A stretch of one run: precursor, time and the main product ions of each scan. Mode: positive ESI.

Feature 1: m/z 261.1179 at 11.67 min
113.035 | 53
178.991 | 93
188.984 | 64
192.132 | 51
220.006 | 68
220.106 | 60
222.766 | 50
234.108 | 64
259.115 | 51
259.138 | 100
259.289 | 57

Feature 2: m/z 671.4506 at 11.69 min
227.007 | 38
247.194 | 18
335.334 | 20
363.015 | 31
435.413 | 18
461.439 | 16
462.447 | 28
470.043 | 29
502.487 | 28
534.472 | 16
542.487 | 23
543.499 | 100
544.498 | 39
557.590 | 49
585.556 | 17
653.627 | 36
654.630 | 20
669.635 | 84

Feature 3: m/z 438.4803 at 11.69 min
173.121 | 67
227.007 | 62
253.221 | 59
301.250 | 66
305.247 | 57
343.768 | 100
349.400 | 79
361.415 | 69
371.257 | 57
414.697 | 64
427.074 | 82
436.520 | 69

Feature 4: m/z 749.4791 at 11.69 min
85.871 | 17
107.997 | 21
285.313 | 26
309.165 | 19
469.390 | 61
470.389 | 25
495.416 | 47
676.742 | 16
709.550 | 88
710.562 | 40
711.550 | 56
712.224 | 15
712.567 | 43
745.790 | 33
746.021 | 21
746.829 | 22
747.019 | 100
747.724 | 16

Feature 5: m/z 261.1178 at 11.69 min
77.062 | 52
82.912 | 58
159.127 | 62
188.177 | 70
189.031 | 55
191.023 | 100
235.153 | 52

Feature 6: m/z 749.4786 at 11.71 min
185.092 | 18
227.009 | 25
311.332 | 29
343.797 | 16
469.394 | 20
495.417 | 45
496.424 | 21
523.458 | 17
683.594 | 16
709.552 | 66
710.546 | 100
711.549 | 96
712.547 | 18
746.749 | 18
747.029 | 88
747.653 | 21
747.670 | 19
747.793 | 21

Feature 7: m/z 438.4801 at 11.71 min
159.007 | 80
161.167 | 78
253.164 | 90
321.928 | 72
323.799 | 72
371.249 | 48
373.252 | 78
377.312 | 78
423.363 | 72
436.333 | 84
436.454 | 100

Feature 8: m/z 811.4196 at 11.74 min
113.097 | 44
116.113 | 46
150.129 | 56
158.961 | 56
226.951 | 100
257.149 | 48
289.996 | 45
321.875 | 50
329.026 | 62
362.921 | 55
555.217 | 67
556.225 | 48
584.270 | 60
641.255 | 50
669.963 | 47
674.530 | 47
808.610 | 68
809.619 | 61

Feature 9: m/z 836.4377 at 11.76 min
226.954 | 68
291.195 | 26
353.289 | 18
362.925 | 30
430.928 | 20
450.142 | 34
494.131 | 17
498.903 | 14
526.158 | 18
558.185 | 100
559.188 | 39
560.197 | 20
563.471 | 13
566.898 | 37
585.455 | 21
613.483 | 27
614.485 | 14
702.861 | 14

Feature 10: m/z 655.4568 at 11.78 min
135.078 | 12
226.954 | 34
243.184 | 13
247.094 | 12
315.198 | 12
325.212 | 12
341.211 | 12
343.225 | 20
414.885 | 12
447.907 | 12
492.561 | 11
621.373 | 12
651.699 | 14
652.463 | 12
652.656 | 14
652.713 | 16
653.389 | 12
653.474 | 100

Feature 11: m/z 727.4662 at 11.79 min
320.349 | 12
345.225 | 12
368.345 | 12
379.354 | 10
547.382 | 10
592.816 | 11
612.332 | 10
616.051 | 14
641.470 | 16
655.504 | 12
657.616 | 12
664.452 | 36
665.571 | 12
685.437 | 100
685.678 | 10
686.436 | 25
724.567 | 12
727.461 | 45

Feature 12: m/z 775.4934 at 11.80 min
185.038 | 16
199.110 | 10
311.265 | 10
338.270 | 8
495.291 | 100
496.300 | 22
497.302 | 8
521.309 | 33
522.309 | 24
615.473 | 9
746.478 | 8
771.479 | 9
772.577 | 10
772.869 | 13
773.426 | 9
773.514 | 23
773.626 | 9
773.892 | 10

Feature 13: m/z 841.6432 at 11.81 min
226.951 | 40
291.192 | 15
292.200 | 10
362.931 | 10
430.916 | 14
495.287 | 10
521.304 | 11
561.296 | 9
566.893 | 13
585.448 | 24
613.476 | 15
702.873 | 12
775.532 | 100
776.536 | 61
777.534 | 10
797.535 | 13
839.491 | 16
839.670 | 21

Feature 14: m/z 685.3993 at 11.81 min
161.095 | 30
194.096 | 34
262.145 | 29
279.149 | 28
317.180 | 28
437.259 | 24
442.347 | 26
446.355 | 24
495.578 | 29
521.495 | 29
548.206 | 28
553.449 | 25
555.437 | 59
556.441 | 30
619.492 | 31
655.495 | 50
683.433 | 100
683.522 | 25

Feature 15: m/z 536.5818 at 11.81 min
138.060 | 68
215.787 | 73
256.301 | 71
263.203 | 73
270.312 | 81
282.310 | 66
283.321 | 66
284.297 | 66
320.292 | 76
417.235 | 76
458.950 | 84
471.804 | 79
493.562 | 68
533.465 | 100
533.823 | 92
534.331 | 73
534.450 | 84
534.556 | 84

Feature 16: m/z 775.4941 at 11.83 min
203.053 | 7
226.948 | 7
237.218 | 6
243.081 | 8
311.258 | 10
493.273 | 18
494.280 | 7
495.293 | 100
496.297 | 19
497.294 | 14
498.906 | 7
521.311 | 44
522.314 | 25
523.323 | 22
638.391 | 8
771.477 | 8
773.007 | 6
773.518 | 27

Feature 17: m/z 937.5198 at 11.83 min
537.247 | 22
571.253 | 42
572.262 | 92
573.263 | 45
599.253 | 53
600.253 | 21
616.277 | 17
622.210 | 17
634.889 | 17
640.247 | 18
641.263 | 34
659.268 | 100
660.274 | 31
664.460 | 23
919.553 | 47
920.548 | 18
934.547 | 21
935.538 | 20

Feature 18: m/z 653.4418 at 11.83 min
149.136 | 58
226.950 | 100
240.186 | 70
280.188 | 70
282.317 | 65
285.224 | 75
341.215 | 64
357.205 | 68
363.932 | 59
422.938 | 75
471.304 | 62
481.363 | 63
520.605 | 58
591.468 | 65
605.453 | 85
650.431 | 91
650.516 | 79
651.470 | 84

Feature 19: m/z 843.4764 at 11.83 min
291.194 | 13
293.204 | 10
495.294 | 23
496.297 | 10
521.318 | 7
585.456 | 9
586.452 | 7
614.489 | 6
773.517 | 7
775.535 | 100
776.539 | 45
777.537 | 19
797.535 | 10
839.681 | 12
840.495 | 12
840.669 | 10
841.513 | 6
841.695 | 38

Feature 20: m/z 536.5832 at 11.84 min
185.184 | 48
244.966 | 48
270.241 | 49
270.313 | 45
283.178 | 53
283.265 | 54
283.315 | 55
401.931 | 53
409.793 | 46
472.934 | 51
482.268 | 45
492.560 | 57
495.584 | 47
527.297 | 69
533.395 | 66
533.451 | 47
533.821 | 57
534.597 | 100

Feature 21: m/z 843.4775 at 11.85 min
291.247 | 8
493.369 | 5
585.555 | 7
615.611 | 5
775.676 | 100
776.677 | 44
777.680 | 10
778.673 | 5
839.824 | 6
840.822 | 8
841.660 | 9
841.844 | 24

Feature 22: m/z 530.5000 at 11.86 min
105.087 | 31
226.991 | 100
345.255 | 34
347.192 | 45
455.400 | 30
462.122 | 44
466.403 | 36
472.557 | 34
527.754 | 35
528.538 | 38
528.577 | 31
528.649 | 28

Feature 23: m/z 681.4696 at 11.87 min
132.128 | 15
133.093 | 16
216.137 | 17
235.163 | 14
259.176 | 14
297.342 | 14
331.257 | 15
400.126 | 14
409.292 | 15
495.348 | 20
496.364 | 15
530.593 | 17
569.599 | 15
635.573 | 17
664.596 | 14
677.576 | 16
678.675 | 23
679.605 | 100

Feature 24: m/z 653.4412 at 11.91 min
146.031 | 46
173.027 | 50
203.033 | 50
226.823 | 92
264.769 | 51
287.012 | 51
312.124 | 48
341.017 | 100
397.064 | 58
398.016 | 51
432.661 | 51
447.671 | 54
506.287 | 48
570.166 | 56
650.125 | 68
651.130 | 99
651.177 | 96
651.356 | 48

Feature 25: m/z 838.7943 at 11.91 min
158.875 | 18
172.980 | 33
226.825 | 100
270.835 | 19
291.026 | 15
292.034 | 17
362.719 | 16
430.666 | 13
518.998 | 16
566.566 | 33
567.546 | 11
580.907 | 12
582.906 | 19
585.106 | 29
614.126 | 12
702.471 | 19
775.088 | 45
836.995 | 57

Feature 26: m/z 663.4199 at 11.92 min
362.824 | 30
363.059 | 15
383.028 | 18
396.108 | 15
430.784 | 26
435.493 | 17
439.076 | 81
440.078 | 21
458.201 | 16
495.126 | 100
496.130 | 51
551.178 | 26
607.217 | 74
608.224 | 49
660.416 | 15
661.212 | 22
661.265 | 19
661.736 | 15

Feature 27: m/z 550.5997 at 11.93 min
162.888 | 19
180.931 | 20
254.238 | 26
256.206 | 19
257.187 | 18
282.230 | 18
295.083 | 19
298.258 | 100
298.838 | 23
464.384 | 22
480.981 | 20
481.133 | 29
505.310 | 19
510.854 | 21
519.122 | 19
547.352 | 21
548.188 | 39
548.427 | 25

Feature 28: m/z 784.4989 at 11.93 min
107.041 | 10
118.059 | 5
118.090 | 8
121.055 | 4
122.062 | 100
123.060 | 16
124.054 | 9
125.070 | 7
158.923 | 4
452.177 | 4
563.303 | 5
663.263 | 8
675.552 | 4
685.242 | 16
686.244 | 11
781.291 | 5
782.986 | 5

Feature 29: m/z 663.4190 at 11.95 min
158.963 | 9
226.952 | 18
275.130 | 10
327.079 | 10
362.928 | 8
383.138 | 20
396.208 | 10
438.222 | 9
439.205 | 38
440.209 | 8
441.206 | 9
495.266 | 100
496.270 | 30
551.323 | 11
607.391 | 37
608.393 | 31
661.462 | 11
661.619 | 12

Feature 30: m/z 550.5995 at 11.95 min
197.225 | 36
226.258 | 40
256.266 | 38
261.019 | 36
297.178 | 41
298.343 | 68
299.357 | 40
383.248 | 36
398.160 | 39
411.927 | 43
434.870 | 45
481.256 | 100
518.350 | 38
518.839 | 40
548.346 | 83
548.486 | 39
548.597 | 80
548.845 | 38

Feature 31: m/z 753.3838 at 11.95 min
94.063 | 11
165.093 | 7
171.066 | 7
226.950 | 8
362.937 | 7
399.357 | 9
419.242 | 7
532.289 | 7
608.379 | 12
685.435 | 100
685.527 | 8
686.437 | 48
687.440 | 17
687.654 | 7
709.378 | 17
710.390 | 15
711.372 | 14
751.444 | 8

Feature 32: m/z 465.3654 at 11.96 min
158.967 | 55
177.111 | 38
214.261 | 24
226.949 | 100
228.954 | 29
240.269 | 38
242.247 | 34
242.287 | 25
254.291 | 29
261.131 | 26
265.971 | 29
282.825 | 25
284.293 | 31
308.244 | 27
462.890 | 25
463.224 | 33
463.285 | 37
463.775 | 40

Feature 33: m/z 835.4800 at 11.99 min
158.999 | 20
173.119 | 100
174.123 | 11
174.168 | 24
227.005 | 51
228.014 | 13
499.011 | 13
555.346 | 15
567.026 | 18
581.376 | 13
583.394 | 12
635.036 | 11
681.666 | 10
699.655 | 12
703.032 | 22
735.692 | 10
771.033 | 10
832.886 | 10

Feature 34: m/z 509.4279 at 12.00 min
111.097 | 53
183.113 | 51
254.247 | 40
261.249 | 41
276.944 | 53
279.311 | 49
327.304 | 51
329.154 | 47
362.059 | 49
371.349 | 41
372.335 | 43
403.459 | 41
409.503 | 41
491.947 | 61
492.804 | 43
506.801 | 65
507.566 | 100
507.806 | 78

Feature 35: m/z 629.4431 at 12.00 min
121.158 | 42
143.009 | 45
185.219 | 37
194.219 | 38
219.196 | 39
227.059 | 65
319.377 | 38
373.412 | 42
375.435 | 40
377.396 | 39
406.785 | 37
493.369 | 42
521.701 | 44
592.641 | 42
623.306 | 54
626.769 | 46
626.954 | 40
627.785 | 100

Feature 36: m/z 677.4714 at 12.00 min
110.077 | 16
209.220 | 16
435.492 | 45
473.131 | 15
495.500 | 82
496.506 | 23
547.688 | 20
551.589 | 33
552.594 | 17
590.757 | 44
608.687 | 22
613.830 | 16
644.714 | 14
659.817 | 21
663.770 | 100
664.767 | 51
673.820 | 15
675.807 | 39

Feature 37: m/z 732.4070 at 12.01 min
159.038 | 13
227.059 | 35
363.100 | 13
431.118 | 17
432.112 | 14
446.548 | 12
499.137 | 13
664.766 | 67
667.778 | 12
686.770 | 19
687.769 | 100
688.781 | 31
728.347 | 17
728.858 | 25
729.353 | 17
729.892 | 13
729.916 | 11
729.949 | 21

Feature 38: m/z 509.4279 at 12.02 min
228.069 | 21
279.314 | 16
309.029 | 16
367.373 | 17
387.348 | 21
408.971 | 18
439.362 | 49
441.154 | 18
443.088 | 17
454.033 | 19
456.033 | 18
466.740 | 17
505.549 | 18
506.768 | 23
507.561 | 100
507.668 | 30
507.727 | 19
507.786 | 21

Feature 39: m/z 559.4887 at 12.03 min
159.036 | 49
201.049 | 68
217.032 | 54
217.119 | 51
331.002 | 58
375.410 | 53
377.036 | 61
423.154 | 56
491.345 | 65
493.342 | 58
494.355 | 53
516.751 | 91
556.081 | 54
556.707 | 51
557.270 | 59
557.533 | 53
557.702 | 96
557.752 | 100

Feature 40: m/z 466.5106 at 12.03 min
99.906 | 43
173.109 | 39
227.061 | 44
266.083 | 32
276.143 | 43
295.320 | 42
360.360 | 40
381.331 | 39
399.378 | 40
423.436 | 48
425.167 | 45
463.503 | 95
463.991 | 51
464.441 | 47
464.737 | 100

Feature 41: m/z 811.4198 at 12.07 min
146.187 | 37
153.172 | 9
236.269 | 8
271.117 | 18
273.076 | 9
273.313 | 8
287.206 | 8
301.357 | 18
329.185 | 11
431.115 | 12
522.654 | 12
555.488 | 100
556.497 | 25
557.493 | 10
582.703 | 10
583.532 | 64
584.538 | 28
585.535 | 25

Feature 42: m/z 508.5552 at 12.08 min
135.120 | 55
155.152 | 88
295.079 | 81
371.344 | 62
373.175 | 56
437.454 | 77
439.440 | 58
441.755 | 56
464.737 | 66
466.727 | 83
505.575 | 59
506.774 | 61
506.820 | 100

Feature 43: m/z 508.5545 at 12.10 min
205.181 | 75
216.198 | 73
225.151 | 60
307.333 | 83
371.335 | 67
374.429 | 78
441.504 | 97
456.724 | 59
464.740 | 63
469.373 | 79
482.217 | 81
506.544 | 60
506.699 | 70
506.758 | 90
506.818 | 60
508.561 | 100

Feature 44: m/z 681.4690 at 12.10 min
146.185 | 59
165.137 | 53
279.287 | 67
280.221 | 53
295.079 | 66
340.358 | 80
343.388 | 55
348.423 | 62
397.426 | 58
597.806 | 57
607.678 | 77
613.635 | 100
637.031 | 55
663.774 | 65
665.791 | 77
677.809 | 62
678.896 | 64
679.820 | 71

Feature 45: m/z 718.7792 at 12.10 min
182.199 | 57
227.061 | 56
275.334 | 46
291.336 | 55
327.363 | 46
380.098 | 63
447.110 | 53
519.599 | 64
631.791 | 52
647.776 | 52
649.815 | 81
656.185 | 52
714.994 | 68
715.759 | 48
715.999 | 100
716.742 | 49
717.136 | 95
717.170 | 62

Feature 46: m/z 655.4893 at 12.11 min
122.159 | 27
135.066 | 33
227.058 | 31
230.143 | 27
243.247 | 24
263.239 | 26
279.298 | 29
313.322 | 29
369.427 | 28
384.398 | 24
425.473 | 47
431.117 | 25
517.619 | 26
545.703 | 25
579.114 | 27
624.851 | 27
639.818 | 26
653.785 | 100

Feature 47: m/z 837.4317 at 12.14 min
159.034 | 23
227.059 | 100
271.107 | 18
291.331 | 56
363.094 | 26
431.121 | 38
499.143 | 17
547.720 | 20
549.767 | 20
567.155 | 17
581.504 | 19
583.525 | 48
584.525 | 27
585.720 | 27
613.800 | 21
635.188 | 24
703.199 | 32
833.993 | 18

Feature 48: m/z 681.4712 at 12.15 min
143.177 | 43
146.187 | 63
159.039 | 48
258.293 | 42
279.291 | 69
281.324 | 39
397.430 | 37
402.332 | 48
495.492 | 78
510.687 | 41
552.589 | 42
571.704 | 40
597.813 | 42
637.766 | 49
663.764 | 59
677.927 | 45
679.037 | 62
679.808 | 100

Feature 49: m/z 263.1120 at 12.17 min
104.069 | 9
130.167 | 14
132.100 | 11
134.146 | 10
144.811 | 9
187.031 | 10
248.251 | 10
252.986 | 9
261.139 | 13
261.253 | 100

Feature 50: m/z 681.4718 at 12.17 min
159.041 | 21
175.155 | 21
188.231 | 21
227.055 | 32
279.287 | 41
342.368 | 19
363.090 | 29
405.452 | 27
439.414 | 25
515.605 | 29
597.560 | 19
608.711 | 22
611.787 | 19
613.642 | 21
663.773 | 24
664.770 | 19
678.830 | 32
679.800 | 100

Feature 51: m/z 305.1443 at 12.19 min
153.122 | 69
239.146 | 79
243.249 | 57
263.247 | 54
292.229 | 53
295.954 | 62
303.298 | 100

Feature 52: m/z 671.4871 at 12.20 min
179.118 | 11
227.058 | 15
259.251 | 13
261.264 | 15
315.304 | 12
315.339 | 11
353.074 | 12
545.641 | 17
557.707 | 15
575.681 | 12
629.670 | 100
630.670 | 35
631.675 | 23
639.789 | 13
640.741 | 13
655.793 | 13
668.909 | 13
669.787 | 21

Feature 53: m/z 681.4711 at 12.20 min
183.056 | 32
184.979 | 40
227.234 | 34
231.167 | 32
235.239 | 35
279.292 | 78
314.132 | 37
391.391 | 32
437.699 | 31
494.785 | 31
498.369 | 31
505.183 | 32
534.831 | 37
543.664 | 58
677.769 | 47
678.788 | 32
678.824 | 43
679.814 | 100

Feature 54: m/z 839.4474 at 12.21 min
227.047 | 29
271.099 | 15
291.313 | 24
292.322 | 18
301.338 | 11
329.163 | 9
347.332 | 11
431.091 | 29
499.108 | 12
567.121 | 17
581.485 | 11
583.494 | 39
584.495 | 23
585.695 | 11
635.146 | 17
703.153 | 28
820.053 | 10
837.826 | 100

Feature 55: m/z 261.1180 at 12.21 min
59.953 | 62
86.028 | 67
156.141 | 100
161.059 | 68
179.204 | 72
181.058 | 75
225.233 | 82
258.228 | 98
259.224 | 67

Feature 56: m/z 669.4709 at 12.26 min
159.031 | 29
204.203 | 24
209.025 | 18
233.212 | 25
266.071 | 29
331.282 | 23
363.088 | 20
391.375 | 20
504.563 | 22
520.811 | 21
581.695 | 22
631.827 | 21
637.748 | 100
638.750 | 29
665.770 | 20
666.727 | 18
667.688 | 49
667.775 | 39

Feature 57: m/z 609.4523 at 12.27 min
91.019 | 41
111.091 | 42
155.141 | 55
166.193 | 38
202.090 | 41
202.255 | 42
245.172 | 42
266.080 | 42
315.329 | 100
354.404 | 40
405.087 | 52
473.085 | 42
520.824 | 38
573.586 | 45
606.649 | 50
607.534 | 43
607.632 | 47
607.935 | 43

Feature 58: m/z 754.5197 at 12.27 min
146.182 | 40
179.213 | 39
199.063 | 40
281.166 | 58
363.083 | 46
365.435 | 40
466.729 | 39
522.602 | 36
644.403 | 46
667.774 | 95
668.775 | 87
681.816 | 59
709.680 | 64
710.690 | 100
711.681 | 65
712.680 | 38
714.788 | 37
752.878 | 47

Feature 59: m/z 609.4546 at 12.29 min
118.109 | 75
165.115 | 67
223.165 | 61
272.055 | 61
284.347 | 59
285.342 | 59
299.204 | 59
315.250 | 55
336.994 | 100
341.025 | 60
363.241 | 69
405.002 | 60
427.282 | 68
506.651 | 72
520.682 | 59
588.766 | 61
607.535 | 56
607.622 | 59

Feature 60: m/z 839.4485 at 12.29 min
158.990 | 41
226.994 | 100
291.242 | 72
362.991 | 24
430.991 | 24
498.994 | 28
549.571 | 23
566.995 | 45
581.336 | 21
583.357 | 74
583.546 | 21
584.361 | 39
585.363 | 29
585.555 | 66
702.980 | 37
835.760 | 25
837.628 | 72
837.810 | 27

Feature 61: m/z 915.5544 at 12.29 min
324.269 | 32
345.228 | 32
363.007 | 33
363.291 | 34
431.014 | 36
439.225 | 35
518.475 | 33
550.605 | 37
593.345 | 32
632.438 | 50
659.470 | 100
660.486 | 37
688.640 | 44
753.676 | 72
826.861 | 38
912.845 | 41
913.853 | 38
913.911 | 36

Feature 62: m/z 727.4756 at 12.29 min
190.111 | 8
205.123 | 13
211.135 | 7
221.159 | 7
261.207 | 7
335.244 | 18
336.244 | 15
389.336 | 10
446.434 | 10
555.515 | 8
685.557 | 100
686.229 | 7
686.559 | 70
687.559 | 10
698.615 | 7
724.634 | 8
725.659 | 23
725.746 | 8

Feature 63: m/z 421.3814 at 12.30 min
95.082 | 59
111.140 | 44
147.009 | 63
157.190 | 44
168.209 | 46
168.987 | 51
171.170 | 60
216.962 | 50
221.266 | 48
226.997 | 49
228.002 | 49
263.180 | 56
333.342 | 52
405.442 | 50
419.223 | 48
419.348 | 100
419.470 | 57
419.818 | 54

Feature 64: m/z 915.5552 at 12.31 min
215.187 | 21
226.997 | 31
445.383 | 19
494.653 | 24
536.323 | 22
631.447 | 21
639.400 | 31
659.481 | 100
660.471 | 35
661.573 | 22
753.689 | 37
911.735 | 39
912.671 | 21
912.786 | 35
912.880 | 23
913.795 | 20
913.841 | 21
913.889 | 21

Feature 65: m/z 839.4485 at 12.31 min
226.991 | 77
227.993 | 27
291.246 | 65
317.262 | 30
329.085 | 43
371.232 | 26
566.990 | 32
581.328 | 37
583.358 | 88
583.541 | 29
584.364 | 30
585.369 | 43
585.549 | 51
586.551 | 25
615.595 | 29
634.995 | 48
702.994 | 41
837.633 | 100

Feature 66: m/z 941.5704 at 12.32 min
123.113 | 23
220.113 | 23
226.996 | 55
277.224 | 25
321.312 | 24
498.998 | 28
526.970 | 23
627.438 | 23
649.302 | 23
650.317 | 29
659.475 | 100
663.352 | 45
665.576 | 26
685.499 | 49
686.504 | 25
779.712 | 66
939.671 | 33
939.798 | 23

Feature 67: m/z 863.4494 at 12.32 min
152.170 | 34
218.963 | 34
226.990 | 44
449.353 | 36
522.689 | 48
529.482 | 33
571.004 | 37
583.353 | 75
607.360 | 100
608.360 | 42
610.383 | 51
729.945 | 31
758.742 | 88
859.850 | 71
860.706 | 41
860.857 | 71
861.627 | 56
861.859 | 76

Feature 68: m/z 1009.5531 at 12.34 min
226.991 | 5
431.003 | 4
659.481 | 6
725.494 | 4
941.782 | 100
942.792 | 43
942.889 | 5
943.794 | 16
944.793 | 5

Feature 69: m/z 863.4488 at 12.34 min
226.990 | 65
232.029 | 26
273.133 | 26
309.282 | 27
319.281 | 27
519.453 | 29
583.356 | 100
603.563 | 45
607.357 | 34
698.609 | 37
757.734 | 34
758.741 | 30
859.684 | 35
859.856 | 54
860.690 | 45
860.848 | 91
861.857 | 38
861.948 | 31

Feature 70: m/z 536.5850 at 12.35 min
197.999 | 63
205.085 | 75
229.893 | 69
256.311 | 100
257.834 | 83
262.144 | 58
282.327 | 55
284.022 | 63
284.345 | 42
355.251 | 71
522.625 | 58
533.470 | 52
534.425 | 58
534.458 | 55
534.664 | 57

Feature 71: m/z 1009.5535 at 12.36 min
659.367 | 5
941.613 | 100
942.619 | 52
943.625 | 17

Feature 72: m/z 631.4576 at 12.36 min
142.936 | 72
158.961 | 75
226.952 | 100
248.164 | 46
294.943 | 43
318.222 | 39
321.240 | 48
362.251 | 44
362.931 | 91
377.263 | 67
430.910 | 60
498.916 | 38
551.898 | 39
577.477 | 41
628.023 | 39
628.417 | 76
628.761 | 46
629.480 | 86

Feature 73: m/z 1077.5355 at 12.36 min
189.164 | 5
199.068 | 5
421.134 | 5
487.903 | 5
626.766 | 5
659.346 | 7
688.212 | 5
697.201 | 6
702.228 | 5
840.473 | 6
910.295 | 5
941.617 | 100
942.619 | 67
942.838 | 5
943.619 | 29
944.636 | 9
1031.560 | 6
1074.859 | 6

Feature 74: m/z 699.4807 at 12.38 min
158.964 | 21
226.953 | 58
311.291 | 30
430.916 | 100
435.300 | 19
498.910 | 27
530.335 | 15
561.138 | 15
566.893 | 26
570.429 | 40
571.438 | 16
573.438 | 15
587.425 | 18
611.425 | 30
631.475 | 19
634.520 | 16
697.495 | 20
697.647 | 25

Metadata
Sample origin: Cyanobacteria
MS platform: maXis
Preparation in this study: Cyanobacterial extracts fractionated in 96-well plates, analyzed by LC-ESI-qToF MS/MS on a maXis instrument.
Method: LC-ESI-qToF MS/MS, maXis
Dataset: Cyanobacteria
